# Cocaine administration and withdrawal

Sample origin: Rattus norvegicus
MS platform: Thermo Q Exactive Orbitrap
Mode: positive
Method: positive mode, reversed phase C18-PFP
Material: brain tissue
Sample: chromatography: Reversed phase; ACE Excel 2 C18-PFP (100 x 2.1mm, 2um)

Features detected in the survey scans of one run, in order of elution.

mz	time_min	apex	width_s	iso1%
384.8	1.94	8.2e4	2	-
257.1	1.94	1.0e5	2	-
503.9	1.94	6.1e4	2	24
195.1	1.95	9.4e4	7	-
536.0	1.95	3.9e4	3	-
536.7	1.96	1.2e5	2	19
787.7	1.96	9.6e4	1	46
519.4	1.96	8.6e4	3	-
463.6	1.96	4.2e4	2	-
449.2	1.96	3.9e4	3	-
542.3	1.96	3.5e4	3	53
382.2	1.96	3.1e4	1	-
212.1	1.96	1.1e5	3	-
223.2	1.96	6.2e4	3	-
95.5	1.96	5.9e4	4	-
226.2	1.96	3.7e4	2	-
189.1	1.97	1.2e5	2	-
209.3	1.97	1.0e5	13	-
96.0	1.97	1.0e5	3	-
501.0	1.97	5.5e4	5	-
343.3	1.97	4.1e4	2	-
513.9	1.97	3.6e4	2	-
681.9	1.97	3.4e4	2	48
281.2	1.97	3.4e4	2	-
298.2	1.97	3.3e4	3	-
133.1	1.97	1.4e5	2	-
219.2	1.97	5.2e4	2	-
351.4	1.97	4.7e4	2	-
492.4	1.97	4.0e4	2	-
246.2	1.98	6.1e4	2	-
263.9	1.98	5.6e4	2	-
115.2	1.98	3.3e4	20	-
155.2	1.98	3.3e4	22	-
402.4	1.98	3.1e4	4	-
445.6	1.99	3.5e4	3	-
260.1	2.00	4.8e4	2	-
532.2	2.00	3.8e4	2	36
315.3	2.00	3.1e4	5	-
492.1	2.01	7.5e4	2	34
242.2	2.01	5.9e4	2	-
319.2	2.01	4.3e4	2	-
321.4	2.01	3.1e4	2	-
445.3	2.01	2.9e4	3	-
337.0	2.01	2.9e4	2	-
438.0	2.01	5.2e4	2	-
601.2	2.01	3.9e4	4	-
382.0	2.02	1.2e5	2	-
451.6	2.02	1.0e5	2	-
601.7	2.02	6.4e4	3	-
238.2	2.02	3.5e4	2	-
519.9	2.03	1.1e5	2	-
478.5	2.03	4.3e4	3	-
536.9	2.03	4.1e4	3	-
577.0	2.03	3.3e4	3	-
380.2	2.04	8.3e4	3	-
714.2	2.04	6.4e4	3	-
184.2	2.04	5.6e4	3	-
474.8	2.04	5.2e4	4	36
489.0	2.04	3.2e4	1	-
630.5	2.04	1.4e5	3	38
698.9	2.04	1.0e5	2	40
379.0	2.04	6.8e4	3	-
767.8	2.04	5.3e4	2	51
475.1	2.04	5.1e4	3	36
203.2	2.04	4.9e4	2	-
868.5	2.04	4.0e4	2	-
513.9	2.04	3.0e4	3	-
371.3	2.04	2.9e4	3	-
512.2	2.05	1.1e5	2	-
579.0	2.05	3.7e4	2	25
178.2	2.05	3.1e4	2	-
257.1	2.06	9.2e4	2	-
229.1	2.06	5.9e4	2	-
364.1	2.06	4.5e4	3	35
449.3	2.06	3.0e4	2	-
386.1	2.06	1.0e5	2	18
212.1	2.06	8.6e4	2	-
232.2	2.06	7.0e4	2	-
233.2	2.06	6.0e4	2	-
231.2	2.06	4.3e4	2	-
511.1	2.06	4.1e4	2	-
213.1	2.06	4.1e4	2	-
452.3	2.06	3.0e4	3	-
602.7	2.06	2.9e4	3	-
210.1	2.07	8.2e4	2	-
665.9	2.07	6.1e4	3	-
96.1	2.07	5.9e4	2	-
263.9	2.07	4.9e4	2	-
351.2	2.07	4.7e4	2	-
666.5	2.07	4.6e4	3	-
887.5	2.07	3.7e4	2	-
598.1	2.08	8.1e4	3	-
293.3	2.08	5.1e4	2	-
315.2	2.08	3.3e4	2	-
451.3	2.08	3.1e4	2	-
629.0	2.08	3.0e4	1	-
551.1	2.09	6.9e4	3	34
447.5	2.09	3.5e4	4	-
438.7	2.09	1.2e5	2	-
261.1	2.09	6.8e4	2	-
290.3	2.09	4.5e4	3	-
329.3	2.09	3.7e4	3	-
591.0	2.10	3.0e4	4	47
237.2	2.11	3.3e4	3	-
509.8	2.11	8.1e4	2	46
238.2	2.11	5.7e4	2	-
555.3	2.12	9.7e4	2	17
416.7	2.12	7.8e4	2	-
493.3	2.12	3.7e4	2	-
474.2	2.12	3.1e4	2	-
374.9	2.12	7.9e4	2	-
937.2	2.12	6.7e4	2	-
357.2	2.12	6.0e4	2	-
542.3	2.12	5.8e4	2	-
295.2	2.12	5.1e4	2	25
553.2	2.12	3.0e4	2	40
96.1	2.13	8.1e4	6	-
743.9	2.13	5.5e4	2	-
470.8	2.13	5.2e4	2	-
306.2	2.13	3.7e4	2	-
541.8	2.13	3.1e4	3	-
393.2	2.14	6.8e4	2	33
417.4	2.14	4.8e4	3	-
519.9	2.14	4.8e4	2	-
423.4	2.15	7.3e4	2	-
380.5	2.15	6.8e4	3	26
239.2	2.15	4.2e4	10	-
202.1	2.15	3.9e4	21	-
252.3	2.15	3.7e4	2	-
259.0	2.16	6.4e4	3	-
499.2	2.16	6.2e4	2	34
501.2	2.16	5.8e4	2	36
260.0	2.17	3.5e4	3	-
588.1	2.17	5.1e4	1	56
263.9	2.17	4.1e4	2	-
280.1	2.17	3.9e4	4	-
416.1	2.17	3.2e4	3	-
253.1	2.18	1.1e5	2	18
323.3	2.18	3.3e4	3	-
256.1	2.18	1.2e5	6	-
441.3	2.18	4.2e4	2	-
442.1	2.18	3.3e4	2	-
343.3	2.18	2.9e4	7	-
193.2	2.19	9.4e4	2	-
192.2	2.20	1.2e5	2	-
404.1	2.20	1.0e5	1	-
213.1	2.20	8.9e4	2	-
300.4	2.20	7.2e4	3	-
194.2	2.20	6.9e4	2	-
402.9	2.20	6.1e4	1	-
436.1	2.20	5.1e4	1	44
599.4	2.20	3.9e4	3	-
191.2	2.20	3.8e4	2	-
397.6	2.20	4.1e4	3	-
312.3	2.20	2.9e4	3	-
819.5	2.21	7.0e4	1	-
822.0	2.21	4.5e4	1	49
871.0	2.21	3.6e4	2	-
484.4	2.21	3.5e4	2	-
307.1	2.21	3.2e4	1	-
348.8	2.22	1.1e5	2	38
281.2	2.22	6.9e4	2	30
431.0	2.22	6.8e4	2	39
818.6	2.22	5.0e4	3	-
869.9	2.22	3.8e4	1	-
335.0	2.22	3.3e4	3	-
507.6	2.22	3.3e4	2	43
707.1	2.22	1.5e5	3	-
354.1	2.22	7.2e4	4	-
841.2	2.22	2.9e4	2	-
223.2	2.23	1.4e5	10	-
707.7	2.23	1.2e5	2	-
706.8	2.23	7.6e4	3	-
349.2	2.23	4.7e4	3	-
372.4	2.23	3.0e4	2	-
164.1	2.23	6.4e4	3	-
525.7	2.23	3.2e4	1	-
259.3	2.25	6.8e4	3	-
456.6	2.25	4.1e4	3	-
341.3	2.25	2.9e4	2	-
359.4	2.25	5.0e4	3	-
457.5	2.25	4.5e4	2	-
645.9	2.26	8.9e4	4	62
646.1	2.27	1.2e5	2	-
295.1	2.27	7.1e4	2	-
741.6	2.27	6.2e4	2	-
225.1	2.27	6.1e4	2	-
224.2	2.27	6.1e4	5	-
579.6	2.27	3.9e4	4	-
95.3	2.27	3.4e4	4	-
315.2	2.27	3.2e4	4	-
742.2	2.28	5.4e4	2	-
442.0	2.28	4.2e4	2	-
741.3	2.28	4.0e4	2	-
464.3	2.28	5.1e4	3	-
337.2	2.28	3.3e4	4	-
466.6	2.28	3.0e4	3	-
316.2	2.29	1.5e5	2	27
552.1	2.29	5.0e4	2	38
482.7	2.29	3.2e4	2	-
612.4	2.29	1.3e5	5	-
95.7	2.29	5.2e4	5	-
663.0	2.29	3.9e4	2	-
368.0	2.30	1.3e5	3	-
448.3	2.31	3.2e4	2	-
221.3	2.32	1.2e5	7	-
389.4	2.32	3.9e4	2	-
481.7	2.32	3.1e4	4	-
222.2	2.33	5.9e4	4	-
292.4	2.33	3.6e4	3	-
695.6	2.33	3.5e4	2	-
252.3	2.33	2.9e4	3	-
300.5	2.33	1.0e5	2	-
206.1	2.33	7.4e4	2	-
249.2	2.33	6.9e4	8	-
281.2	2.33	6.1e4	2	-
105.1	2.33	3.5e4	29	-
507.4	2.34	9.1e4	2	-
96.0	2.35	1.1e5	3	-
226.0	2.35	7.5e4	2	-
274.0	2.35	7.3e4	2	21
761.2	2.35	5.7e4	2	32
460.2	2.35	5.3e4	2	25
194.2	2.35	4.9e4	5	-
476.8	2.35	3.9e4	2	-
306.2	2.35	9.8e4	2	24
176.1	2.35	4.6e4	2	-
242.9	2.35	4.2e4	2	-
137.2	2.36	3.9e4	7	-
172.2	2.36	3.8e4	8	-
888.7	2.36	3.5e4	2	24
296.2	2.36	3.1e4	2	-
297.3	2.36	3.0e4	3	-
592.9	2.37	1.4e5	3	21
445.0	2.37	1.1e5	2	25
295.1	2.37	6.2e4	3	-
574.3	2.37	4.2e4	2	-
577.9	2.37	3.5e4	3	-
442.0	2.37	3.1e4	3	43
469.0	2.38	3.2e4	3	-
287.2	2.38	3.0e4	5	-
237.2	2.38	2.9e4	3	-
397.8	2.38	7.9e4	2	-
216.1	2.38	6.4e4	10	-
87.2	2.38	6.0e4	18	-
144.4	2.38	5.8e4	3	-
213.9	2.38	3.4e4	2	-
231.1	2.38	3.1e4	4	-
146.2	2.39	1.1e5	3	-
199.1	2.39	9.3e4	14	-
441.0	2.39	6.9e4	2	-
241.2	2.39	5.4e4	5	-
697.3	2.39	4.0e4	3	-
610.3	2.39	3.7e4	4	-
542.6	2.39	3.3e4	2	30
292.3	2.40	4.5e4	2	-
975.7	2.40	3.5e4	3	-
703.9	2.42	3.6e4	4	-
463.5	2.42	3.4e4	2	-
382.3	2.42	3.3e4	2	-
319.2	2.42	3.3e4	3	-
345.1	2.43	7.5e4	3	-
523.2	2.43	3.2e4	5	52
262.2	2.43	1.4e5	2	21
395.5	2.43	9.1e4	3	-
206.1	2.43	5.8e4	2	-
527.5	2.43	3.8e4	5	-
534.2	2.43	3.4e4	5	-
526.9	2.44	1.1e5	3	20
413.1	2.44	9.4e4	2	26
616.6	2.44	8.0e4	2	36
626.6	2.44	7.2e4	2	36
237.1	2.44	6.9e4	2	27
625.9	2.44	6.8e4	3	-
375.2	2.44	5.9e4	2	-
254.0	2.44	5.3e4	2	-
283.2	2.44	4.4e4	2	-
813.7	2.45	6.4e4	2	-
976.3	2.45	6.3e4	3	-
697.7	2.45	5.1e4	3	-
160.2	2.45	2.9e4	19	-
371.1	2.45	4.3e4	10	-
462.7	2.45	3.7e4	2	-
261.2	2.46	9.2e4	2	-
314.1	2.46	7.2e4	2	-
518.4	2.46	5.1e4	2	47
500.8	2.46	4.4e4	1	-
161.2	2.46	4.3e4	18	-
387.0	2.46	4.1e4	2	-
813.2	2.47	9.5e4	2	-
207.2	2.47	9.0e4	5	-
652.0	2.47	7.4e4	2	-
670.7	2.47	4.5e4	4	33
565.0	2.47	4.4e4	2	-
576.4	2.47	3.3e4	4	-
598.7	2.47	2.9e4	2	-
501.3	2.47	2.9e4	3	-
354.1	2.47	9.9e4	2	22
162.0	2.47	5.9e4	19	-
218.1	2.47	5.2e4	5	-
545.5	2.47	4.6e4	2	-
482.5	2.47	4.6e4	4	-
670.4	2.47	4.6e4	2	-
642.8	2.47	4.6e4	3	65
503.2	2.47	4.3e4	2	-
212.1	2.47	2.9e4	3	-
360.3	2.48	7.0e4	2	-
494.9	2.48	5.9e4	2	30
370.2	2.48	3.6e4	4	-
307.1	2.49	7.1e4	2	28
426.1	2.49	5.4e4	2	40
440.1	2.49	1.0e5	2	-
571.4	2.49	5.3e4	2	-
659.6	2.49	4.5e4	2	-
458.2	2.49	3.9e4	3	49
457.1	2.49	3.3e4	6	-
440.4	2.50	1.1e5	2	-
460.2	2.50	2.9e4	2	-
666.3	2.51	4.9e4	3	-
487.1	2.51	5.4e4	3	-
228.2	2.51	4.8e4	19	-
730.0	2.51	4.1e4	3	67
330.1	2.52	4.7e4	4	-
542.0	2.52	4.5e4	2	-
179.2	2.52	4.4e4	3	-
486.3	2.53	5.8e4	2	-
524.7	2.53	4.1e4	4	-
117.2	2.53	3.6e4	25	-
300.1	2.53	8.6e4	3	-
295.2	2.53	4.3e4	2	-
855.6	2.53	4.3e4	2	-
414.1	2.54	1.3e5	2	-
361.1	2.54	1.2e5	2	37
537.3	2.54	5.5e4	2	-
192.2	2.54	5.4e4	2	-
556.6	2.54	5.0e4	4	-
557.7	2.54	4.9e4	2	-
402.5	2.54	4.6e4	3	-
433.2	2.54	4.5e4	3	-
285.1	2.54	3.5e4	4	-
334.4	2.54	3.0e4	4	-
151.2	2.54	1.2e5	10	-
364.3	2.54	1.2e5	2	-
598.1	2.54	1.1e5	2	-
536.3	2.54	9.3e4	2	-
335.3	2.54	8.2e4	2	-
355.8	2.54	7.9e4	2	-
365.2	2.54	6.9e4	2	-
367.4	2.54	5.8e4	2	-
560.0	2.54	5.5e4	4	-
381.1	2.54	4.7e4	3	-
438.3	2.54	4.3e4	3	-
285.9	2.54	4.0e4	3	-
432.4	2.54	3.9e4	2	-
356.5	2.54	3.8e4	2	-
558.9	2.54	3.7e4	3	-
431.3	2.54	3.7e4	4	-
349.0	2.54	3.4e4	1	-
258.0	2.54	3.3e4	2	-
580.2	2.54	3.1e4	4	-
229.2	2.54	3.0e4	14	-
375.0	2.55	1.5e5	2	41
572.8	2.55	1.3e5	2	-
390.3	2.55	1.0e5	4	-
552.7	2.55	9.5e4	2	20
658.0	2.55	9.1e4	2	28
167.1	2.55	8.9e4	10	-
374.1	2.55	8.6e4	3	-
582.8	2.55	7.2e4	3	-
584.0	2.55	7.1e4	2	-
585.0	2.55	6.6e4	2	-
718.3	2.55	6.4e4	2	32
594.0	2.55	5.0e4	4	-
643.4	2.55	5.0e4	4	-
757.9	2.55	4.9e4	2	29
728.6	2.55	4.7e4	2	-
544.8	2.55	4.4e4	3	-
571.7	2.55	4.2e4	2	-
562.0	2.55	3.8e4	1	-
419.2	2.55	3.7e4	2	-
983.3	2.55	3.3e4	4	-
366.5	2.55	3.2e4	6	-
615.7	2.55	3.1e4	2	-
455.3	2.55	3.0e4	5	-
597.4	2.56	1.5e5	2	-
589.9	2.56	1.3e5	2	-
110.2	2.56	1.3e5	2	12
384.9	2.56	9.7e4	3	-
774.5	2.56	8.6e4	2	31
444.3	2.56	8.1e4	3	-
578.0	2.56	6.8e4	2	48
589.0	2.56	6.4e4	3	-
389.9	2.56	6.4e4	3	-
648.5	2.56	6.3e4	2	50
599.6	2.56	6.3e4	2	-
601.7	2.56	5.9e4	2	58
600.7	2.56	5.7e4	3	-
561.0	2.56	5.2e4	3	-
274.0	2.56	4.9e4	3	-
405.0	2.56	4.3e4	2	-
